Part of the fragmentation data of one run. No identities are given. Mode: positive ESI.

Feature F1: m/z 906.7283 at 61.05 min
<peaks>
[184.0000]=100
[184.9159]=5
[594.5263]=10
[723.7601]=5
[765.7804]=17
[847.6921]=4
</peaks>

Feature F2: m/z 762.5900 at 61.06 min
<peaks>
[184.0235]=100
[185.0110]=23
[185.9982]=8
[577.5439]=24
[621.6699]=23
</peaks>

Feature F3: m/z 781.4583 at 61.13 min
<peaks>
[339.9643]=13
[389.4149]=43
[407.4050]=100
[764.3517]=26
</peaks>

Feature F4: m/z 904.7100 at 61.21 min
<peaks>
[184.0124]=77
[603.7222]=4
[605.6614]=9
[763.7797]=8
[768.7305]=8
[844.7689]=6
[845.7068]=100
[886.7205]=4
[887.7928]=16
</peaks>

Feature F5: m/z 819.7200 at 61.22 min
<peaks>
[184.0093]=100
[184.9889]=26
[186.0359]=7
[463.2284]=13
[634.6290]=20
[673.6647]=17
[674.6629]=4
[678.7390]=10
[695.6772]=19
[760.5626]=6
[800.7510]=5
[801.7366]=15
</peaks>

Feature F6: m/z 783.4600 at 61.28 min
<peaks>
[184.0408]=23
[389.4246]=12
[390.4774]=5
[391.4801]=15
[407.4979]=26
[408.4285]=16
[599.6655]=16
[600.6646]=16
[629.6335]=5
[723.5761]=79
[724.5735]=100
[765.7003]=6
[766.5569]=12
</peaks>

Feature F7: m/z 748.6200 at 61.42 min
<peaks>
[184.0217]=100
[184.9938]=8
[364.2589]=35
[385.2547]=12
[607.5932]=19
[730.5421]=7
</peaks>

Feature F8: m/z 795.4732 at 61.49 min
<peaks>
[184.0056]=59
[184.9857]=5
[264.2260]=6
[339.9436]=15
[403.4055]=42
[421.4053]=100
[523.4834]=6
[614.6518]=10
[615.6485]=5
[648.6885]=7
[653.5920]=6
[654.5764]=15
[670.6519]=11
[671.6618]=6
[735.5656]=17
[736.5167]=9
[777.8740]=8
[778.5121]=15
</peaks>

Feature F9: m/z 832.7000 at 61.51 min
<peaks>
[184.0124]=100
[185.0083]=19
[691.6960]=17
</peaks>

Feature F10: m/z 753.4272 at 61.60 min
<peaks>
[339.9813]=17
[361.3339]=54
[362.2626]=27
[364.2295]=13
[365.1793]=6
[379.3595]=99
[389.4075]=4
[390.3703]=6
[392.2919]=100
[393.2738]=86
[612.6053]=14
[697.6500]=16
[709.5266]=9
[710.5859]=9
[734.6633]=5
[735.7628]=40
[736.4747]=29
</peaks>

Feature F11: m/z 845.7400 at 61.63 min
<peaks>
[184.0035]=100
[185.0142]=21
[185.9978]=8
[507.3416]=6
[660.6771]=14
[682.7858]=4
[683.7444]=15
[704.7755]=15
[786.6006]=4
[826.7413]=9
[827.7579]=35
</peaks>

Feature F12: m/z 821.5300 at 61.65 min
<peaks>
[183.9911]=72
[184.9557]=9
[322.1002]=15
[322.9758]=5
[323.9847]=10
[339.3994]=5
[445.4621]=47
[446.4694]=30
[447.4678]=45
[463.4724]=83
[464.4828]=55
[465.4779]=100
[483.3116]=5
[522.5414]=5
[547.4944]=4
[549.4915]=18
[550.5123]=21
[640.7628]=5
[674.7602]=11
[680.7349]=6
[696.5740]=16
[697.6903]=5
[761.6276]=11
[762.6445]=5
[803.3104]=23
[804.5372]=35
</peaks>

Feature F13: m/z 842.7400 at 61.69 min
<peaks>
[184.0731]=100
[294.3150]=9
[312.3262]=15
[368.3878]=9
[644.6706]=4
[662.6804]=63
</peaks>

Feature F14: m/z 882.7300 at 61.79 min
<peaks>
[184.0154]=100
[185.0810]=8
[186.0055]=6
[286.9410]=7
[551.5618]=13
[591.6086]=6
[601.5291]=6
[622.5936]=14
[623.5928]=9
[741.7522]=29
[795.6979]=7
[823.6689]=19
[826.7474]=5
[864.6791]=8
[865.6483]=4
[882.7369]=45
</peaks>

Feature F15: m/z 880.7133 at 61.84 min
<peaks>
[184.0155]=100
[605.6914]=6
[739.7004]=13
[820.6340]=4
[821.7502]=20
[863.6826]=4
</peaks>

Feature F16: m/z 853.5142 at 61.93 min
<peaks>
[479.5108]=100
[480.2462]=4
[577.5744]=5
[578.5643]=5
[793.6714]=25
[794.6650]=16
[835.9343]=11
[836.5344]=72
</peaks>

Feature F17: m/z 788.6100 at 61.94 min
<peaks>
[184.0204]=100
[184.9774]=6
[603.5723]=37
[647.6658]=14
</peaks>

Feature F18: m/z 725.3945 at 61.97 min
<peaks>
[333.3043]=25
[339.9420]=22
[351.3111]=100
[361.2148]=18
[362.2303]=21
[364.2230]=70
[365.2285]=58
[601.5516]=8
[627.5697]=12
[666.5146]=41
[669.6734]=4
[681.5460]=6
[682.5667]=8
[706.8539]=12
[707.7374]=35
[708.4161]=46
</peaks>

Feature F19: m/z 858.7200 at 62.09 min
<peaks>
[184.0297]=100
[185.0073]=17
[282.9691]=7
[561.4618]=7
[599.5926]=4
[673.6003]=5
[696.7050]=25
[841.7380]=13
</peaks>

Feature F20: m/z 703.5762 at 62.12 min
<peaks>
[184.0052]=100
[339.2958]=6
[340.2470]=5
[364.2302]=23
[365.2226]=20
[685.5873]=21
</peaks>

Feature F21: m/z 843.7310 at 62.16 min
<peaks>
[184.0328]=100
[185.0202]=10
[659.6494]=6
[703.7355]=33
[825.7843]=14
[826.7909]=24
</peaks>

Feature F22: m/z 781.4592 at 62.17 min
<peaks>
[183.9961]=4
[339.9444]=12
[389.3881]=39
[392.3267]=8
[393.2851]=5
[407.3871]=100
[421.3333]=4
[640.5723]=5
[656.6718]=8
[657.6429]=5
[721.5120]=10
[722.5950]=6
[763.7776]=11
[764.4518]=23
</peaks>

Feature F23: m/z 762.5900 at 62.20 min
<peaks>
[184.0107]=100
[184.9998]=23
[185.9964]=10
[577.5503]=34
[621.6403]=29
</peaks>

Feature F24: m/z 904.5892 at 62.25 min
<peaks>
[184.0033]=22
[605.5414]=6
[768.6486]=32
[817.5913]=4
[819.7186]=5
[822.6537]=6
[844.8205]=6
[845.6867]=100
[887.7878]=8
</peaks>

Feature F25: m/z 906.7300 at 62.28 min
<peaks>
[183.9995]=100
[286.9112]=8
[594.6828]=7
[605.7213]=7
[624.5624]=5
[646.5340]=9
[723.7747]=9
[765.7406]=6
[770.6894]=10
[821.6418]=4
[847.7596]=16
[888.7488]=8
[889.7441]=9
</peaks>

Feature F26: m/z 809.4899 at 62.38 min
<peaks>
[339.9888]=11
[417.4401]=43
[435.4468]=100
[749.5507]=4
[792.3840]=16
</peaks>

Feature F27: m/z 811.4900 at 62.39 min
<peaks>
[101.1079]=4
[124.1069]=4
[132.9646]=4
[146.9816]=12
[184.0731]=100
[211.0939]=4
[264.2682]=11
[327.7284]=5
[456.8297]=5
</peaks>

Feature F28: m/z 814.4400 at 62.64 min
<peaks>
[184.0249]=55
[339.2401]=14
[364.3000]=4
[390.2796]=4
[392.2748]=33
[395.3203]=4
[420.3264]=20
[423.3674]=13
[437.4479]=4
[448.3516]=7
[476.3980]=100
[628.5560]=7
[629.5923]=38
[673.6699]=4
[755.5435]=4
[795.7097]=9
[796.7073]=28
[797.6451]=5
</peaks>

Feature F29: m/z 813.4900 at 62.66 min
<peaks>
[184.0240]=81
[184.9367]=5
[208.0308]=7
[342.0286]=8
[418.4426]=20
[419.4609]=31
[420.5151]=7
[421.4907]=5
[435.5004]=16
[436.4933]=31
[437.4594]=57
[438.5018]=15
[439.4487]=11
[474.3846]=8
[475.4275]=4
[605.6721]=5
[606.6504]=5
[627.6119]=14
[628.5805]=100
[725.5416]=8
[726.6099]=6
[753.5806]=7
[754.6004]=5
[794.7649]=5
[795.7271]=25
[796.5072]=21
</peaks>

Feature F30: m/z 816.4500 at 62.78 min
<peaks>
[184.0099]=100
[184.9837]=8
[392.2713]=4
[476.4092]=7
[477.3995]=10
[631.6067]=15
[675.7148]=40
[757.6366]=7
[797.7370]=16
[798.7422]=14
</peaks>

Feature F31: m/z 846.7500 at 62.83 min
<peaks>
[184.0050]=100
[184.9916]=11
[575.4711]=4
[661.6329]=15
[827.7799]=8
[828.7396]=11
</peaks>

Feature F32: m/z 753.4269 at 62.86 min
<peaks>
[339.9785]=12
[361.3082]=52
[362.2761]=23
[364.2414]=20
[365.2599]=10
[379.3653]=69
[389.2717]=6
[390.3094]=10
[391.2943]=4
[392.2758]=100
[393.2854]=86
[612.5649]=16
[709.5865]=7
[710.5637]=11
[734.8189]=7
[735.6729]=44
[736.4398]=23
</peaks>

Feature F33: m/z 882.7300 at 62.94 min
<peaks>
[184.0060]=100
[283.0044]=6
[287.0186]=4
[480.6640]=4
[622.5222]=14
[623.4836]=6
[741.7809]=5
[795.6033]=8
[823.7610]=5
[864.4471]=5
[882.7207]=21
</peaks>

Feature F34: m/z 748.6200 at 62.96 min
<peaks>
[184.0282]=100
[184.9754]=9
[364.2591]=43
[385.2479]=18
[563.6219]=5
[607.6091]=19
[730.5598]=10
</peaks>

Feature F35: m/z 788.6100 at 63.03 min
<peaks>
[184.0255]=100
[184.9518]=7
[476.3992]=13
[603.5894]=47
[647.6439]=8
[770.6835]=4
</peaks>

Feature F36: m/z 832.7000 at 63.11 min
<peaks>
[184.0192]=100
[185.0080]=19
[185.9917]=4
[371.0416]=9
[550.5891]=8
[691.7093]=25
[706.5815]=6
[773.6443]=6
[814.8306]=5
[832.6893]=9
</peaks>

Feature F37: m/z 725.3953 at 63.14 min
<peaks>
[333.3589]=24
[339.9805]=22
[351.3079]=100
[361.2570]=19
[362.2367]=23
[364.2446]=76
[365.2433]=69
[601.5692]=7
[627.5676]=12
[666.5394]=65
[681.5854]=5
[682.5276]=10
[706.8060]=30
[707.7018]=51
[708.4005]=49
</peaks>

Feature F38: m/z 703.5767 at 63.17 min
<peaks>
[183.9918]=100
[339.2534]=5
[340.2576]=6
[364.2254]=21
[365.2635]=17
[685.5972]=22
</peaks>

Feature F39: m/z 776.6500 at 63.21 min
<peaks>
[184.0403]=100
[185.0277]=8
[385.2819]=30
[387.2888]=7
[390.2816]=17
[392.2870]=78
[522.5634]=5
[577.5952]=9
[591.5790]=56
[635.7197]=14
[652.7761]=6
[733.6276]=6
[758.7250]=22
</peaks>

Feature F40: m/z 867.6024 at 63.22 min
<peaks>
[132.0361]=2
[146.9815]=8
[170.8921]=3
[184.0731]=4
[194.2436]=2
[309.9791]=2
[442.3950]=2
[495.2661]=9
[551.3296]=10
[607.3912]=4
[661.4363]=12
[684.6604]=21
[808.6540]=7
[867.6053]=100
</peaks>

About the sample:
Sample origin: Homo sapiens
Acquired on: LTQ Orbitrap Velos
Preparation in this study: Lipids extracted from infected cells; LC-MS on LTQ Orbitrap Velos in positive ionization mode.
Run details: method: lipidomics, positive ionization, LTQ Orbitrap Velos; time: 60 h post-infection; dose: MOI 5; strain: 2B4; treatment: icSARS-CoV infection; material: cells
Data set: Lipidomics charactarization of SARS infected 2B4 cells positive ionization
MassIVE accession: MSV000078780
